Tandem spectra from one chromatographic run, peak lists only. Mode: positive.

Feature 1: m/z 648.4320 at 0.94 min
mz	height
631.397	28
230.240	100
207.135	42
165.085	9

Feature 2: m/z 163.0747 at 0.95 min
mz	height
163.074	100
115.056	2
107.070	3
105.034	76
77.040	50
51.026	7

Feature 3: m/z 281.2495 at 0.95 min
mz	height
264.144	2
263.234	4
240.128	3
207.092	21
206.092	7
205.087	8
161.130	2
151.028	100
150.026	78
149.022	51
123.115	3
123.030	2
121.100	4
121.029	3
113.071	3
95.086	2
69.045	2

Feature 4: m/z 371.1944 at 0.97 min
mz	height
354.353	9
354.255	2
354.235	6
353.344	2
353.282	8
315.133	9
308.263	8
289.163	3
268.262	73
207.167	3
129.053	9
88.115	3
59.062	100

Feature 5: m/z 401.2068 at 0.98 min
mz	height
401.204	100
384.319	3
384.249	1
383.324	2
341.091	3
319.118	3
240.236	2
240.135	5
239.142	2
89.114	3
88.114	10
59.062	68

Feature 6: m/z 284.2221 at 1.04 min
mz	height
284.221	38
267.241	2
267.199	37
266.147	6
235.171	63
207.174	100
189.162	11
133.106	4
133.097	3
119.081	3
107.085	22
105.070	3
98.987	2
91.054	3
85.066	4
79.055	4

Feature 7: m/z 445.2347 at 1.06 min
mz	height
445.237	100
428.289	4
427.203	3
410.336	3
401.187	1
385.208	2
325.181	3
325.173	7
325.155	3
325.099	3
265.148	31
253.980	2
186.120	3
121.097	1
59.061	9

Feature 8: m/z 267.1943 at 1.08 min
mz	height
211.110	35
155.046	36
107.078	2
98.984	100
80.974	5

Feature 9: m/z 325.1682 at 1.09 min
mz	height
307.264	2
293.213	2
293.199	2
280.159	4
266.149	5
265.147	100
59.064	3

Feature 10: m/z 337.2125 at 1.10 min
mz	height
337.214	96
319.226	3
279.090	2
59.062	100

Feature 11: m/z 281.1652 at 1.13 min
mz	height
281.166	40
207.090	16
206.085	4
205.085	5
169.037	3
151.027	100
150.025	83
149.023	51
123.034	3
122.033	3
121.027	3
58.077	2
57.072	4

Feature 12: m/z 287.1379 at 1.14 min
mz	height
287.142	100
270.270	24
270.217	15
269.182	18
245.140	14
227.163	11
227.135	5
203.146	33
192.185	2
185.136	2
171.083	15
161.097	5
158.080	7
137.131	4
110.073	8
81.069	6
59.062	2

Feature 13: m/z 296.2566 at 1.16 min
mz	height
296.255	7
279.159	35
205.084	18
149.023	100
121.028	3
57.072	3

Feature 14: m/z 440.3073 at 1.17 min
mz	height
440.304	72
425.269	4
423.338	67
423.293	7
423.234	5
422.247	4
422.224	9
359.296	12
347.249	97
321.219	3
306.275	6
299.252	8
283.176	4
267.177	10
180.972	7
174.129	100
159.103	5
144.076	4
134.101	8
132.076	6
88.115	5
71.096	7

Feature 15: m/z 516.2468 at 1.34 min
mz	height
516.245	100
499.340	1
473.208	5
473.175	1
457.233	14
455.187	18
399.180	1
337.284	1
327.294	1
319.192	2
311.264	1
311.252	1
192.954	1
179.983	2
146.982	1
136.931	1
104.106	1

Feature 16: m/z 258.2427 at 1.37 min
mz	height
258.244	100
241.233	2
241.211	3
241.144	6
241.126	2
241.106	2
240.235	32
240.210	3
230.248	74
223.167	4
212.237	7
174.126	2
98.975	4
72.049	2
71.087	2
57.071	5

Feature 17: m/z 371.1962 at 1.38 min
mz	height
371.198	100
355.068	3
354.368	4
354.305	4
354.289	1
353.333	7
311.213	6
272.258	3
270.159	3
268.975	8
251.183	6
241.178	2
227.216	5
166.951	5
73.048	3
59.062	65

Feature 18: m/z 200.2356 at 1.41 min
mz	height
200.237	100
159.034	10
158.994	8
140.002	22
98.975	98
71.088	3
57.076	3
54.988	8

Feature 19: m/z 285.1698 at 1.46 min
mz	height
268.241	2
268.212	9
268.133	7
267.249	17
267.172	21
267.153	37
267.112	31
249.184	6
240.228	14
229.106	6
201.123	6
181.014	7
156.075	100
155.033	14
110.070	29
84.043	4
83.062	4
81.070	5
59.062	8

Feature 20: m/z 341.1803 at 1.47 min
mz	height
341.180	100
323.282	5
323.245	3
291.232	1
281.246	2
247.051	1
240.167	2
229.039	1
228.087	2
215.021	2
207.131	1
165.070	5
165.020	1
159.048	1
152.071	2
152.056	3
149.095	1
119.018	1
110.976	1
97.069	1
91.054	1
77.043	1

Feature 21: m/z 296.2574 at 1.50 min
mz	height
296.260	5
279.158	23
205.086	19
149.023	100
121.027	3

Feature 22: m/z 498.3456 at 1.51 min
mz	height
498.344	100
481.369	4
480.371	2
480.349	1
480.331	4
480.300	3
463.379	1
463.342	2
455.210	2
437.212	3
403.022	1
399.268	1
380.276	1
372.972	12
344.935	2
315.300	2
186.076	14
185.076	16
184.072	37
167.975	1
86.099	1
59.062	1

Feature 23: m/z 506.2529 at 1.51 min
mz	height
489.226	100
476.195	2
383.153	9
369.168	17
365.265	12
293.102	6
249.111	19
121.068	3
119.052	6
105.082	3
105.071	17

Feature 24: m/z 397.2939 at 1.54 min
mz	height
397.299	91
379.284	4
361.315	5
356.225	4
337.299	3
337.263	14
337.223	43
337.171	4
315.174	11
299.241	6
296.187	8
296.167	12
295.203	6
294.173	3
278.201	6
277.203	100
271.151	21
165.092	4
119.028	4
97.066	4
89.059	4
59.062	4

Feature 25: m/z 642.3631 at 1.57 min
mz	height
642.361	100
624.357	8
624.333	2
606.359	3
606.332	3
588.342	1
588.311	2
584.369	3
584.345	1
582.384	1
558.316	18
540.305	4
501.326	1
388.226	2
339.289	31
304.091	1
304.077	2
299.203	1
286.069	2
265.244	1
220.036	4
188.091	1

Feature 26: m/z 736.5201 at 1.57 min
mz	height
736.522	100
719.497	12
718.604	1
718.430	1
692.390	2
676.539	2
676.506	1
676.474	1
676.456	1
676.423	1
676.377	3
676.320	1
616.415	5
604.364	1
518.344	1
518.318	1
459.260	1
422.343	1
305.245	2
261.219	1
177.112	1
133.085	1

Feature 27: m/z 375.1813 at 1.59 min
mz	height
375.183	74
334.207	12
315.170	62
311.189	3
293.179	100

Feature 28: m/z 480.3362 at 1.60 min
mz	height
465.313	19
463.375	2
462.305	3
420.224	5
387.281	46
363.256	2
357.233	2
339.290	100
307.217	80
292.191	3
282.278	3
174.132	3
134.096	5

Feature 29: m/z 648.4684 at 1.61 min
mz	height
648.464	100
646.312	2
631.438	9
631.411	4
604.391	1
604.362	6
589.395	1
588.403	2
588.381	1
588.357	1
588.273	2
547.427	1
522.365	1
522.341	2
491.270	1
394.262	10
372.260	2
305.250	4
293.180	5
184.073	6
177.109	2
133.084	2

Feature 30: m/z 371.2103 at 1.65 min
mz	height
356.224	81
355.217	100
354.373	8
354.279	13
354.246	4
353.237	6
353.199	13
341.202	17
340.193	14
339.178	6
326.181	3
311.180	3
294.189	4
293.181	65
228.127	16
227.124	17
199.129	4
198.128	6
147.064	4
122.069	7
121.063	7
59.062	22

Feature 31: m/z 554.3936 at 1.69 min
mz	height
554.398	21
518.258	11
496.342	100
478.329	5
457.203	9
300.200	4
299.195	5
184.073	11
104.107	2

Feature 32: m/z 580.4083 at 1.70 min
mz	height
580.410	21
522.356	100
504.344	4
184.073	30

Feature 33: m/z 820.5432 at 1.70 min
mz	height
820.542	100
566.306	3
560.300	2
549.490	4
547.475	2
544.335	56
542.609	1
485.266	11
463.216	2
339.286	1

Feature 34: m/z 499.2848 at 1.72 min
mz	height
499.280	100
481.340	8
475.207	6
457.210	17
457.191	7
439.213	4
439.179	3
438.210	9
438.189	4
397.212	4
379.289	4
379.203	6
379.162	3
373.975	8
372.968	3
339.294	10
339.184	3
317.897	6
316.922	5
186.075	5
184.072	10
59.063	4

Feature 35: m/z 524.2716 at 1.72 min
mz	height
524.270	49
522.708	2
506.352	13
463.222	4
186.078	35
185.992	2
185.077	43
184.073	100
125.000	4
86.096	2

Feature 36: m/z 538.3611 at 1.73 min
mz	height
538.358	100
536.642	1
521.389	2
505.114	1
503.394	1
502.266	2
480.360	1
480.345	4
480.315	25
478.288	4
478.253	2
478.222	1
419.169	1
387.283	3
365.232	1
339.291	38
307.218	9
283.054	2
281.056	2
184.010	1
59.062	5

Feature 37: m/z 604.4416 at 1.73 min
mz	height
604.443	100
587.416	15
546.343	2
544.411	2
544.336	27
488.293	1
486.254	2
485.275	4
485.247	2
447.271	2
447.244	2
441.321	5
350.215	5
349.282	3
349.209	5
339.291	4
309.243	2
305.264	3
305.244	4
277.209	2
133.083	2
86.101	1

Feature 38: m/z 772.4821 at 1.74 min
mz	height
772.480	100
754.516	2
518.324	3
518.257	97
475.214	3
457.202	64

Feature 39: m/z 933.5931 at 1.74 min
mz	height
933.598	100
873.627	3
873.590	2
480.310	34
462.293	2
454.292	28
436.286	5
393.243	1
339.290	28
313.274	4

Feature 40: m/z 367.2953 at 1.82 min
mz	height
350.303	3
350.178	3
349.311	3
349.262	2
349.236	2
349.202	3
335.261	3
326.211	8
325.227	3
322.315	4
301.147	2
280.088	2
266.114	2
149.023	7
89.115	36
89.074	4
88.112	100
88.075	5
59.062	38

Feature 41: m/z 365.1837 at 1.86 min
mz	height
365.186	100
348.302	2
348.230	2
347.289	3
347.255	3
330.286	4
330.197	1
324.193	4
320.296	8
319.194	2
305.216	38
304.214	2
287.227	2
281.199	2
279.157	3
205.090	2
180.147	2
162.135	2
161.138	2
149.025	5
95.089	1
59.063	5

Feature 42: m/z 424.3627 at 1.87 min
mz	height
407.337	100
407.262	8
364.247	9
323.193	7
305.221	2
304.219	25
303.215	6
301.273	2
239.150	10
177.112	3
149.021	2
133.085	6
89.059	5
85.029	2

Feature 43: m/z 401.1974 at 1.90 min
mz	height
401.197	100
365.307	1
360.215	2
359.206	1
352.285	1
343.190	1
342.271	8
341.266	1
341.230	2
341.188	29
341.097	2
319.196	16
281.180	2
240.246	1
239.235	1
197.074	1
144.100	1
88.112	1
85.045	1
85.029	6
59.062	3

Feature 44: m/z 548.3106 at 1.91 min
mz	height
548.313	100
489.239	18
327.290	1
308.297	1
241.191	2
184.074	1
162.954	2
86.097	1

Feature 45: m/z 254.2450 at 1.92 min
mz	height
254.249	100
239.156	3
237.189	7
237.166	5
237.118	3
219.210	4
194.109	1
154.090	3
149.127	4
119.096	1
105.034	2
84.084	1
79.056	2

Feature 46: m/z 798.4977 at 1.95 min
mz	height
798.497	100
737.448	12
518.252	96
475.219	3
457.204	55

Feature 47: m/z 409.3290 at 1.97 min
mz	height
409.333	100
392.305	5
391.356	4
391.334	4
391.318	7
374.237	4
373.322	6
349.050	4
308.207	3
307.235	5
293.213	3
279.196	6
265.169	7
195.102	3
191.105	4
179.105	6
177.093	5
165.092	7
151.074	5
149.021	6
131.085	5
85.103	4

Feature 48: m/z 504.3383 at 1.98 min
mz	height
504.337	100
487.368	1
469.366	2
469.341	1
461.255	11
443.248	1
385.227	1
341.302	1
331.221	5
307.311	3
174.127	48

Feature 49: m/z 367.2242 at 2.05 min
mz	height
349.298	4
322.323	3
322.308	3
307.192	34
293.175	8
280.104	3
279.160	5
279.096	3
149.023	3
89.115	38
89.076	6
88.112	100
88.077	10

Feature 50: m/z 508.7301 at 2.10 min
mz	height
491.399	35
491.283	82
449.197	34
435.222	44
389.190	40
388.891	42
367.294	20
341.225	19
282.284	35
230.244	100
125.097	12
88.115	62

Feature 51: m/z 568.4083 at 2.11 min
mz	height
568.411	17
510.356	100
492.345	7
184.072	11
104.108	2

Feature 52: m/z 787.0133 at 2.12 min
mz	height
787.014	34
533.347	8
532.337	100
474.273	3
473.258	24
184.073	2
104.106	3

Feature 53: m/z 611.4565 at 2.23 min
mz	height
611.455	26
551.434	100
355.219	6
313.206	3
295.195	92

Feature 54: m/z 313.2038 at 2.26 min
mz	height
313.204	2
295.195	100
268.268	2
239.064	3
205.086	7
149.024	22
91.054	16

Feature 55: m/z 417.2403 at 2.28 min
mz	height
417.244	100
399.327	15
399.310	4
399.290	3
398.878	2
376.247	2
359.181	2
357.267	3
357.224	14
347.214	3
339.277	2
339.255	4
301.219	3
297.222	3
297.200	22
297.184	6
296.201	20
295.202	6
295.190	8
279.234	3
279.213	7
59.063	3

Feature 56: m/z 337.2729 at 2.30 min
mz	height
314.219	3
296.199	86
295.202	16
279.110	6
279.091	13
277.202	9
277.103	4
263.239	6
201.045	4
121.093	2
81.072	2
67.055	3
59.062	100

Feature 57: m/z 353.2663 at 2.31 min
mz	height
353.266	100
336.316	10
335.292	1
335.190	3
309.240	1
295.192	26
294.191	1
293.178	6
293.156	1
215.127	1
207.179	1
127.086	1
123.114	1
84.080	1
74.100	1

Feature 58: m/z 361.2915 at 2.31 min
mz	height
361.291	100
344.162	5
320.216	2
301.210	76
301.151	3
301.139	9
301.092	2
295.188	2
287.251	5
279.221	4
240.985	2
164.075	6
163.074	4
120.087	3
105.033	2
104.993	2
59.064	2

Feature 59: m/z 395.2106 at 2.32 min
mz	height
378.338	64
377.265	11
377.229	18
377.195	24
377.182	11
354.233	100
354.190	28
335.180	10
335.126	10
313.182	10
313.165	49
313.154	18
296.206	13
295.219	15
295.196	92
209.124	11
209.085	10
196.131	5
170.996	5
170.986	11
112.994	8
59.065	9

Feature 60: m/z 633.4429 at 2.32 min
mz	height
633.449	37
591.425	4
573.415	100
573.349	29
377.197	6
377.128	6
261.043	2

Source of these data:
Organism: Aedes albopictus
Sample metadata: method: QTOF positive mode; material: eggs; treatment: short day photoperiod (8h light:16h dark), diapause; time: 11 days post-oviposition
Data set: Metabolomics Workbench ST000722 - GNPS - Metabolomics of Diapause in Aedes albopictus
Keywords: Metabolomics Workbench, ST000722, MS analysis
